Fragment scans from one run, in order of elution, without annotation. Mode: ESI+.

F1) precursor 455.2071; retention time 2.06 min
{(215.1142 100), (70.0133 14), (216.1180 11), (217.0938 9), (169.1015 7), (213.0616 6), (167.0498 6), (102.0106 6), (195.0490 5), (83.9967 4), (241.0618 4), (292.1119 3), (208.0821 3), (181.0670 3)}

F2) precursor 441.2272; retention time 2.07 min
{(169.1022 100), (227.0788 56), (197.1009 46), (116.0296 25), (326.1570 23), (244.1070 19), (70.0133 18), (147.0412 13), (170.1053 11), (228.0821 7), (201.0957 6), (198.1037 6), (130.0117 6), (229.0934 6)}

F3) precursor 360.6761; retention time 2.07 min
{(110.0290 100), (129.0640 87), (116.0296 63), (176.0873 22), (226.0948 22), (70.0134 22), (84.0322 17), (156.0438 17), (289.1405 16), (251.1286 14), (181.0663 13), (235.0978 13), (244.1077 13), (181.0302 13)}

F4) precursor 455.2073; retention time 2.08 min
{(215.1142 100), (70.0132 15), (216.1171 13), (167.0499 10), (195.0482 8), (169.1019 8), (83.9959 7), (213.0611 7), (217.0928 7), (241.0596 4), (102.0106 4), (244.1072 4), (181.0674 3), (292.1108 3)}

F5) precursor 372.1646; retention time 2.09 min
{(197.1012 100), (83.9965 80), (148.0254 60), (129.0641 57), (130.0114 51), (86.0486 50), (102.0107 28), (110.0288 18), (155.0484 18), (240.1129 16), (70.0128 16), (198.1045 12), (127.0456 12), (129.0272 11)}

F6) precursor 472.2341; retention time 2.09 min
{(208.0818 100), (181.0679 91), (454.2220 78), (209.0669 75), (229.0945 66), (183.0836 52), (355.1503 50), (102.0110 44), (180.0829 43), (215.1139 41), (217.0579 38), (226.0956 38), (70.0130 29), (338.1240 28)}

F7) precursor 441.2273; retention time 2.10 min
{(169.1019 100), (227.0787 57), (197.1010 45), (116.0294 25), (326.1569 23), (244.1075 19), (70.0132 18), (147.0409 11), (170.1051 11), (228.0818 7), (130.0116 7), (229.0941 7), (201.0966 7), (198.1041 5)}

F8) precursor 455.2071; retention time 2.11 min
{(215.1140 100), (216.1171 13), (70.0133 12), (167.0497 9), (169.1019 8), (195.0487 8), (213.0620 7), (83.9966 6), (241.0589 5), (102.0106 4), (217.0927 3), (152.0373 2)}

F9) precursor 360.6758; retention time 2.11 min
{(110.0292 100), (129.0639 81), (116.0297 62), (176.0875 20), (226.0939 19), (84.0326 18), (289.1414 17), (166.0292 15), (156.0438 15), (70.0130 15), (83.9964 14), (251.1297 14), (244.1088 13), (337.1375 12)}

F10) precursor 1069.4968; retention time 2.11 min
{(615.2812 100), (616.2838 32), (247.0895 20), (617.2825 9), (369.1660 4), (248.0935 3), (376.1431 2)}

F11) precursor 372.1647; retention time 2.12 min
{(197.1009 100), (83.9966 67), (86.0493 66), (148.0264 56), (130.0124 49), (129.0640 36), (102.0113 28), (110.0286 20), (155.0481 18), (84.0326 17), (127.0469 16), (198.1050 15), (129.0287 12), (240.1150 11)}

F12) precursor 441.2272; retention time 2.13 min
{(169.1022 100), (227.0788 52), (197.1010 48), (116.0295 22), (326.1568 22), (244.1076 17), (70.0131 16), (170.1053 11), (147.0415 10), (229.0943 8), (201.0967 7), (228.0815 6), (130.0117 5), (198.1038 5)}

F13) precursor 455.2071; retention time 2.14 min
{(215.1137 100), (216.1166 13), (70.0132 12), (195.0484 9), (167.0495 8), (83.9959 7), (169.1018 7), (213.0615 6), (241.0594 4), (102.0108 4), (129.0273 3), (292.1105 3), (217.0951 3), (181.0675 3)}

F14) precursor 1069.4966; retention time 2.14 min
{(615.2806 100), (616.2834 31), (247.0893 19), (617.2818 11), (369.1645 4), (376.1424 2), (248.0931 2)}

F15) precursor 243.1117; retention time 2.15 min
{(83.9963 100), (86.0485 70), (197.1020 20), (98.9306 20), (129.0282 12), (132.0636 11), (116.9463 8), (110.0300 7), (85.0001 5), (69.0181 5), (139.9649 5), (84.0344 4), (87.0525 4), (70.0141 4)}

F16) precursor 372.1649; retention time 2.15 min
{(197.1007 100), (86.0483 92), (83.9960 72), (130.0107 59), (148.0255 59), (129.0637 43), (155.0470 40), (102.0105 35), (127.0479 33), (84.0331 27), (129.0272 25), (110.0284 23), (70.0130 17), (198.0997 13)}

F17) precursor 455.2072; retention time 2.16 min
{(215.1139 100), (70.0131 16), (216.1169 13), (167.0496 10), (195.0484 8), (169.1019 8), (83.9962 7), (213.0618 7), (241.0602 4), (102.0107 4), (129.0270 3), (292.1100 2), (181.0674 2)}

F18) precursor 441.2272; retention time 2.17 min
{(169.1019 100), (227.0791 58), (197.1010 49), (116.0297 25), (326.1566 23), (70.0132 18), (244.1077 14), (170.1054 13), (147.0415 8), (229.0945 7), (228.0820 7), (201.0961 6), (198.1040 5), (327.1588 5)}

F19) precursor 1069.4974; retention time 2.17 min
{(615.2803 100), (616.2831 32), (247.0893 22), (617.2822 10), (369.1648 4), (376.1436 2), (248.0916 2)}

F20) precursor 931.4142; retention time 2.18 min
{(477.1898 100), (615.2808 68), (247.0889 27), (478.1942 24), (616.2836 23), (215.1136 14), (617.2818 8), (479.2001 5), (369.1649 5), (475.2350 5), (455.2070 5), (248.0918 4), (720.3710 3), (376.1457 3)}

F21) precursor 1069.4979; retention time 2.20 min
{(615.2807 100), (616.2839 32), (247.0893 22), (617.2824 10), (369.1660 4), (376.1434 2), (248.0921 2)}

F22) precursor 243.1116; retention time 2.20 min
{(83.9963 100), (86.0490 66), (197.1002 25), (129.0265 12), (132.0647 8), (98.9306 7), (110.0288 6), (169.1029 6), (157.9801 5), (152.0728 4), (70.0113 4), (141.0674 3), (116.9466 3), (87.0521 3)}

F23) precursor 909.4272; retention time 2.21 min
{(215.1138 100), (455.2072 45), (216.1170 11), (456.2116 11), (338.1212 5), (615.2810 5), (457.2139 2), (437.1978 2), (409.1987 2), (247.0887 2)}

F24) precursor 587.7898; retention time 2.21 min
{(215.1136 100), (216.1174 12), (360.6752 11), (253.1081 10), (577.3067 10), (455.2074 7), (110.0287 6), (187.0789 5), (468.2399 5), (129.0635 4), (116.0294 4), (338.1205 4), (361.1764 4), (235.0966 4)}

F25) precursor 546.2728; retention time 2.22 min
{(373.1615 100), (187.0425 76), (86.0489 74), (300.1395 68), (226.0945 60), (247.1067 49), (258.0887 48), (159.0430 45), (244.1072 45), (230.0903 41), (185.1354 35), (276.1001 33), (259.0727 33), (374.1636 32)}

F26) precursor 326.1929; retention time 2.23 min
{(229.1313 100), (70.0132 36), (230.1350 10), (326.1927 10), (98.0150 7), (183.1205 5), (272.1154 5), (126.0154 4), (110.0283 3), (195.0854 2), (167.0867 2), (129.0632 2), (71.0168 2)}

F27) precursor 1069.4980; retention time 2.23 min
{(615.2812 100), (616.2839 33), (247.0893 21), (617.2833 10), (369.1661 4), (215.1137 3), (248.0922 3), (376.1437 2), (455.2077 2)}

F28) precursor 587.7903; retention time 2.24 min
{(215.1138 100), (577.3094 11), (360.6759 11), (216.1168 11), (253.1089 8), (455.2070 6), (450.2278 6), (110.0294 6), (361.1775 6), (235.0963 5), (129.0636 5), (116.0299 5), (468.2397 5), (338.1220 5)}

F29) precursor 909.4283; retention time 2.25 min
{(215.1138 100), (455.2075 42), (216.1167 12), (456.2103 10), (338.1209 5), (437.1968 3), (615.2830 2)}

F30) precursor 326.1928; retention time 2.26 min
{(229.1310 100), (70.0132 33), (230.1344 12), (326.1933 10), (98.0145 8), (183.1198 5), (272.1156 4), (110.0289 4), (126.0157 3), (71.0171 2), (195.0847 2), (167.0864 2)}

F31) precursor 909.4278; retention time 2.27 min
{(215.1139 100), (455.2076 49), (216.1171 13), (456.2104 12), (338.1207 6), (437.1965 3), (169.1014 2)}

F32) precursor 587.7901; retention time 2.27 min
{(215.1139 100), (360.6765 12), (216.1171 12), (577.3082 11), (253.1084 8), (361.1778 6), (455.2083 6), (110.0291 5), (129.0636 5), (468.2384 5), (116.0296 4), (344.1692 4), (338.1209 4), (235.0965 4)}

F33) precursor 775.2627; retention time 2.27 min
{(215.1142 100), (677.2839 64), (775.2635 46), (417.1888 45), (431.1525 45), (560.2000 35), (261.0703 35), (282.0901 28), (399.1783 27), (658.1792 24), (678.2863 22), (300.1025 21), (413.1395 20), (330.0975 20)}

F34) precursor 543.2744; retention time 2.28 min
{(373.1611 100), (226.0945 56), (258.0882 34), (276.1009 26), (259.0723 25), (198.0959 23), (187.0423 22), (86.0487 22), (356.1332 19), (374.1639 18), (300.1386 18), (244.1081 15), (144.0294 13), (241.0589 13)}

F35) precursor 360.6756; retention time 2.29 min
{(110.0291 100), (129.0638 78), (116.0298 59), (176.0879 19), (84.0326 16), (226.0946 16), (156.0435 13), (289.1414 13), (166.0288 12), (251.1295 12), (70.0133 12), (235.0965 12), (355.1493 12), (83.9963 11)}

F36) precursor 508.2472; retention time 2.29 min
{(110.0290 100), (227.0900 60), (508.2482 55), (391.1991 34), (419.1952 21), (209.0770 11), (86.0486 10), (392.2015 8), (228.0923 8), (111.0318 7), (420.1977 6), (437.2071 5), (156.0438 5), (490.2354 4)}

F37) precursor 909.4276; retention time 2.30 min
{(215.1139 100), (455.2076 44), (216.1170 11), (456.2105 10), (338.1215 5), (583.2712 2), (437.1943 2)}

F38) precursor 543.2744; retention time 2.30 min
{(373.1609 100), (226.0947 65), (258.0873 41), (259.0723 31), (276.1006 31), (187.0418 29), (86.0487 27), (356.1336 25), (198.0965 25), (144.0303 24), (300.1381 21), (244.1076 21), (374.1634 20), (215.1140 19)}

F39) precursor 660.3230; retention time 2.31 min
{(244.0708 100), (660.3221 67), (391.1362 61), (374.1095 43), (157.0644 41), (215.1139 34), (259.0721 31), (657.3289 30), (133.0230 30), (276.1000 29), (258.0877 27), (185.0632 27), (171.0820 26), (373.1241 20)}

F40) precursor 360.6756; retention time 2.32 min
{(110.0292 100), (129.0638 84), (116.0297 69), (176.0879 21), (226.0946 19), (84.0327 19), (251.1288 16), (289.1405 16), (156.0429 14), (166.0288 13), (83.9965 12), (70.0128 12), (235.0966 12), (181.0312 12)}

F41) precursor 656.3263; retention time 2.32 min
{(157.0638 100), (656.3260 81), (185.0630 72), (411.1780 55), (569.2908 48), (524.2684 40), (227.0789 34), (472.2350 34), (244.0710 30), (282.1271 18), (391.1363 18), (215.1134 18), (332.1318 17), (570.2945 16)}

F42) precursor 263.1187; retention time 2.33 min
{(120.0405 100), (116.0297 24), (103.0105 11), (121.0437 8), (70.0131 6), (93.0243 2)}

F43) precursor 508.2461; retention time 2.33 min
{(110.0290 100), (227.0895 59), (508.2468 50), (391.1985 31), (419.1938 20), (120.0405 17), (86.0488 14), (141.0659 13), (437.1992 12), (209.0753 11), (263.1187 10), (169.0655 10), (207.0869 9), (111.0319 8)}

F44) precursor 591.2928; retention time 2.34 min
{(332.1312 100), (215.1136 59), (591.2936 57), (223.1308 43), (110.0290 31), (424.7100 25), (251.1290 25), (185.0627 25), (235.0692 24), (333.1351 17), (425.2104 14), (361.1848 14), (70.0131 13), (411.7184 12)}

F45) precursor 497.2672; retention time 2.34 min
{(230.0902 100), (155.0477 50), (127.0477 29), (213.0614 13), (231.0932 13), (70.0134 8), (133.0232 7), (156.0509 5), (240.1481 4), (250.1338 3), (268.1466 3), (128.0508 2)}

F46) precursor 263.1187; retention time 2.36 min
{(120.0406 100), (116.0295 26), (103.0104 13), (121.0441 8), (70.0129 5)}

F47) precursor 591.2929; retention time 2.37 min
{(332.1308 100), (591.2931 57), (223.1312 41), (251.1288 30), (110.0290 28), (235.0697 27), (185.0630 26), (424.7099 25), (215.1138 21), (333.1347 19), (157.0637 15), (361.1866 13), (425.2091 12), (116.0300 12)}

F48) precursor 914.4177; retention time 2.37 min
{(914.4185 100), (583.2710 68), (332.1314 56), (484.1980 23), (584.2737 21), (555.2761 20), (215.1144 14), (240.1113 11), (333.1354 9), (672.3242 8), (565.2598 7), (556.2783 7), (612.2990 6), (185.0628 5)}

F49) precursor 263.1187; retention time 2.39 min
{(120.0408 100), (116.0295 24), (103.0106 11), (121.0439 8), (70.0132 6)}

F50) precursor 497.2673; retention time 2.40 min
{(230.0903 100), (155.0481 51), (127.0479 32), (213.0616 14), (231.0937 12), (70.0136 10), (133.0237 6), (156.0502 5), (240.1496 4), (197.1013 3), (250.1334 3), (128.0511 3), (86.0484 3), (268.1466 3)}

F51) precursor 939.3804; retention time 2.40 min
{(727.2221 100), (629.2420 55), (939.3806 32), (728.2261 30), (630.2454 17), (726.2369 13), (353.1328 10), (841.3980 10), (580.1629 10), (729.2286 7), (482.1843 5), (332.1325 4), (380.0740 4), (842.4041 4)}

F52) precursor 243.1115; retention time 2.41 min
{(83.9962 100), (86.0489 69), (132.0646 21), (197.1010 7), (152.0720 3), (84.9994 2), (129.0283 2)}

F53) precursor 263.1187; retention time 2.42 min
{(120.0405 100), (116.0297 25), (103.0106 13), (121.0440 8), (70.0136 6)}

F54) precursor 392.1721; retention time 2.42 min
{(245.0916 100), (120.0406 49), (110.0290 36), (70.0132 32), (223.1312 30), (178.1036 14), (130.0116 14), (148.0253 13), (246.0947 13), (83.9964 12), (129.0638 12), (251.1289 12), (361.1861 9), (84.0329 8)}

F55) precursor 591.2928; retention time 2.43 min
{(332.1315 100), (591.2942 70), (223.1312 40), (251.1291 27), (235.0698 25), (424.7093 24), (185.0631 23), (110.0292 23), (333.1343 17), (425.2107 13), (411.7187 12), (157.0640 12), (361.1863 12), (376.1802 10)}

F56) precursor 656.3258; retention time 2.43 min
{(157.0639 100), (185.0631 75), (656.3257 63), (411.1782 50), (569.2914 40), (227.0791 34), (524.2673 33), (472.2346 26), (282.1263 16), (412.1801 16), (244.1077 15), (244.0711 14), (199.0801 14), (324.1400 14)}

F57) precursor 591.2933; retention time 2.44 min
{(332.1314 100), (591.2941 68), (223.1311 42), (251.1293 28), (424.7100 26), (235.0695 25), (110.0291 23), (185.0631 23), (333.1345 16), (361.1865 13), (425.2109 13), (411.7192 12), (157.0633 12), (376.1804 11)}

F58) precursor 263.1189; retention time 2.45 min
{(120.0406 100), (116.0296 22), (103.0104 12), (121.0443 7), (70.0132 6)}

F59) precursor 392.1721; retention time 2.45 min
{(245.0916 100), (110.0291 91), (223.1310 71), (120.0407 60), (70.0133 44), (178.1038 35), (83.9964 33), (251.1289 27), (130.0114 26), (181.0676 24), (148.0253 23), (129.0638 23), (361.1868 21), (102.0107 19)}

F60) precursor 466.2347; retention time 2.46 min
{(217.0933 100), (129.0638 18), (70.0128 12), (86.0486 11), (218.0973 9), (438.1909 9), (456.2033 8), (84.0327 8), (199.0799 8), (244.1073 7), (355.1485 7), (231.0757 5), (83.9963 5), (354.1657 5)}

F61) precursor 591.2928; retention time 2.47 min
{(332.1311 100), (591.2936 63), (223.1313 46), (251.1290 30), (110.0290 29), (424.7094 27), (235.0694 26), (185.0627 25), (333.1346 17), (157.0641 15), (425.2094 15), (411.7195 14), (361.1862 13), (376.1793 12)}

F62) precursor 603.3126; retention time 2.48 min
{(244.1074 100), (603.3139 23), (197.1010 19), (147.0412 14), (245.1102 13), (169.1022 12), (407.1837 11), (136.0387 8), (504.2415 7), (233.1054 7), (261.1034 6), (227.0787 5), (360.1801 5), (70.0133 4)}

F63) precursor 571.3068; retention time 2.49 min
{(230.0899 100), (215.1141 45), (243.1119 24), (213.0613 13), (231.0932 11), (428.2068 7), (70.0133 7), (329.1680 6), (133.0237 6), (197.1006 6), (217.1085 5), (216.1174 5), (244.1129 5), (331.1472 4)}

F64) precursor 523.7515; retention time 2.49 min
{(217.0932 100), (314.1559 15), (218.0968 11), (244.0706 9), (133.0231 9), (70.0134 9), (244.1070 8), (129.0638 7), (359.1082 6), (199.0807 5), (110.0289 5), (86.0488 4), (227.0898 4), (487.2092 4)}

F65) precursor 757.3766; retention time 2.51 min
{(757.3774 100), (157.0637 60), (411.1786 57), (185.0630 52), (524.2684 51), (670.3425 27), (573.2864 21), (227.0790 21), (496.2723 15), (638.3159 14), (525.2715 14), (282.1269 14), (412.1816 13), (671.3411 13)}

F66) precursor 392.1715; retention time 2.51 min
{(245.0916 100), (181.0674 98), (120.0405 79), (70.0132 58), (263.1192 47), (209.0663 43), (166.0545 25), (110.0290 20), (83.9962 20), (223.1315 16), (102.0108 14), (199.0807 14), (246.0952 12), (148.0252 10)}

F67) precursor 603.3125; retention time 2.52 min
{(244.1073 100), (197.1010 22), (603.3130 21), (147.0412 15), (169.1022 13), (245.1097 12), (407.1837 10), (136.0389 9), (233.1054 8), (504.2411 6), (261.1031 6), (70.0136 5), (217.0936 5), (360.1800 4)}

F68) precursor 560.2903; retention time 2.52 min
{(217.0934 100), (231.0741 50), (203.0757 38), (218.0965 11), (86.0487 8), (232.0777 7), (197.1009 7), (169.1016 7), (70.0132 6), (314.1925 6), (185.0634 4), (330.1873 4), (217.0573 4), (344.1682 3)}

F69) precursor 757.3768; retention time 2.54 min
{(757.3769 100), (157.0639 70), (185.0628 65), (411.1791 60), (524.2687 53), (670.3428 29), (573.2866 23), (227.0792 23), (525.2711 18), (282.1261 17), (496.2723 17), (340.1731 15), (412.1820 15), (671.3398 14)}

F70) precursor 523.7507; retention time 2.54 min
{(244.1074 100), (217.0936 18), (147.0415 17), (227.0853 11), (245.1105 11), (110.0292 9), (314.1559 7), (70.0131 4), (86.0487 4), (226.0952 3), (130.0117 3), (436.1748 2), (218.0965 2), (357.2015 2)}

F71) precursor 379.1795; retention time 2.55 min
{(157.0643 100), (185.0625 65), (227.0781 65), (199.0795 55), (324.1408 29), (70.0132 29), (120.0258 24), (282.1277 24), (201.0970 22), (86.0483 22), (217.0569 18), (102.0109 17), (264.1165 17), (171.0441 16)}

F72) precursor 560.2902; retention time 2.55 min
{(217.0937 100), (231.0741 52), (203.0762 34), (197.1007 24), (86.0488 22), (169.1025 19), (229.0955 19), (70.0134 17), (102.0111 15), (181.0664 15), (245.0544 15), (209.0667 12), (218.0949 12), (217.0587 12)}

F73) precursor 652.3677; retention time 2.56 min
{(314.1559 100), (217.0934 30), (339.1895 20), (634.3574 19), (652.3684 17), (315.1589 16), (322.1623 14), (208.0821 13), (321.1775 9), (635.3580 8), (226.0949 6), (209.0668 5), (276.1518 5), (211.1186 5)}

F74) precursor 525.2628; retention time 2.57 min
{(244.1072 100), (147.0414 33), (110.0291 18), (227.0842 14), (245.1110 14), (217.0936 11), (314.1567 9), (70.0131 8), (130.0123 8), (86.0490 8), (183.1198 3), (129.0641 3), (148.0437 3), (226.0944 3)}

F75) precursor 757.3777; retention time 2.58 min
{(757.3773 100), (157.0637 82), (185.0632 77), (411.1788 72), (524.2675 59), (670.3445 33), (227.0797 28), (573.2855 25), (282.1270 21), (525.2731 21), (671.3376 20), (496.2724 19), (412.1823 19), (324.1416 18)}

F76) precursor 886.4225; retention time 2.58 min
{(670.3428 100), (671.3397 45), (886.4231 30), (324.1411 26), (653.3165 21), (437.2316 17), (585.3234 15), (672.3383 12), (296.1074 10), (654.3197 10), (522.2172 9), (635.3062 7), (360.1808 7), (573.2852 6)}

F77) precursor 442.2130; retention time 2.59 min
{(169.1023 100), (227.0789 88), (203.0763 79), (197.1010 74), (217.0570 63), (245.0548 62), (116.0295 58), (244.1077 58), (110.0292 55), (326.1569 51), (253.1089 39), (102.0110 37), (140.0340 33), (235.0959 32)}

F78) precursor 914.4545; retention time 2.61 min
{(914.4543 100), (698.3380 88), (585.2506 36), (699.3410 30), (670.3425 25), (585.3225 15), (514.2830 11), (680.3274 10), (586.2532 10), (671.3455 9), (456.2029 9), (217.0932 8), (700.3439 8), (567.2384 8)}

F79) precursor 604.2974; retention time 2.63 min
{(261.1032 100), (326.1570 89), (489.2299 83), (227.0789 75), (604.2985 69), (233.1054 63), (197.1012 55), (169.1022 49), (136.0386 45), (360.1803 42), (441.2280 34), (490.2329 25), (244.1072 24), (461.2336 19)}

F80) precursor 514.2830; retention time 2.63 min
{(284.1063 100), (155.0478 62), (415.2110 50), (514.2841 25), (256.1088 19), (243.1119 17), (197.1010 17), (285.1093 16), (397.1994 15), (187.0422 14), (416.2139 12), (70.0132 12), (369.2026 11), (169.1018 11)}

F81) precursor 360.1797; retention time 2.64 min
{(263.1193 100), (70.0133 30), (360.1796 14), (264.1221 13), (98.0150 8), (126.0158 5), (166.0544 5), (120.0408 4), (247.0900 4), (167.0864 4), (195.0855 3), (129.0633 3), (217.1093 3), (83.9964 3)}

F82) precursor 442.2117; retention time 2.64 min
{(169.1020 100), (227.0787 81), (197.1010 68), (326.1564 48), (203.0757 41), (116.0296 36), (245.0546 32), (110.0290 31), (217.0571 29), (244.1069 25), (253.1088 20), (102.0111 19), (235.0952 18), (83.9964 18)}

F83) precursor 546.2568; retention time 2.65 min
{(340.1194 100), (217.1122 49), (181.0675 45), (209.0661 42), (199.0803 41), (104.0095 31), (227.0792 27), (86.0488 27), (215.1140 25), (201.0791 25), (229.0769 22), (341.1223 20), (189.0952 18), (70.0134 16)}

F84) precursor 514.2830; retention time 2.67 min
{(155.0475 100), (284.1059 92), (415.2103 55), (127.0478 33), (514.2824 26), (70.0131 20), (243.1112 19), (187.0423 19), (183.1199 16), (197.1007 15), (256.1075 15), (285.1091 15), (169.1015 15), (397.1993 14)}

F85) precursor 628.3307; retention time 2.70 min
{(415.2103 100), (284.1061 46), (416.2136 24), (155.0477 22), (186.0947 19), (243.1116 16), (187.0422 9), (285.1093 7), (256.1083 7), (318.1504 7), (302.1178 6), (397.1980 5), (261.1246 5), (214.0933 5)}

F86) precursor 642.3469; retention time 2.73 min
{(472.2350 100), (226.0948 83), (355.1491 40), (473.2383 26), (198.0965 20), (455.2082 16), (357.1643 13), (227.0976 11), (115.0455 11), (375.1766 10), (356.1516 7), (70.0134 7), (258.0885 7), (143.0821 6)}

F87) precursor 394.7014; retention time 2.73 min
{(286.1332 100), (371.2286 100), (241.1075 79), (86.0488 74), (132.0642 73), (102.0109 55), (243.1119 55), (269.1050 50), (83.9963 42), (258.1361 40), (197.1013 39), (112.0449 20), (157.0754 19), (227.0794 18)}

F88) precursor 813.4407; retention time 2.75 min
{(528.2999 100), (312.1765 95), (597.3240 58), (217.0933 45), (318.1512 45), (529.3025 29), (211.1185 28), (813.4409 24), (183.1195 21), (598.3273 20), (294.1645 17), (313.1795 17), (383.1822 15), (496.2729 13)}

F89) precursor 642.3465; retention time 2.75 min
{(472.2345 100), (226.0947 85), (355.1489 39), (473.2371 25), (198.0962 21), (455.2079 16), (357.1635 13), (115.0455 11), (227.0983 11), (375.1765 9), (356.1509 8), (258.0877 7), (70.0132 7), (143.0819 6)}

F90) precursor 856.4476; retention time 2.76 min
{(643.3313 100), (397.1987 46), (284.1062 44), (644.3342 34), (856.4485 26), (496.2722 24), (369.2015 15), (610.3200 12), (398.2016 9), (709.3920 8), (186.0947 8), (645.3372 7), (497.2322 6), (497.2742 6)}

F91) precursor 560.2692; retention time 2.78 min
{(245.0918 100), (169.0656 41), (141.0661 27), (120.0406 13), (246.0951 13), (560.2705 9), (392.1715 9), (316.1508 8), (217.1087 7), (70.0132 7), (298.1373 5), (170.0692 4), (489.2302 2), (393.1753 2)}

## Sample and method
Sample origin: Pseudomonas fluorescens
Acquired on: impact HD
Strain: DSM 106121
Extract: water
Medium: DSMZ medium 535
Setting: growth temperature 28 C
Project: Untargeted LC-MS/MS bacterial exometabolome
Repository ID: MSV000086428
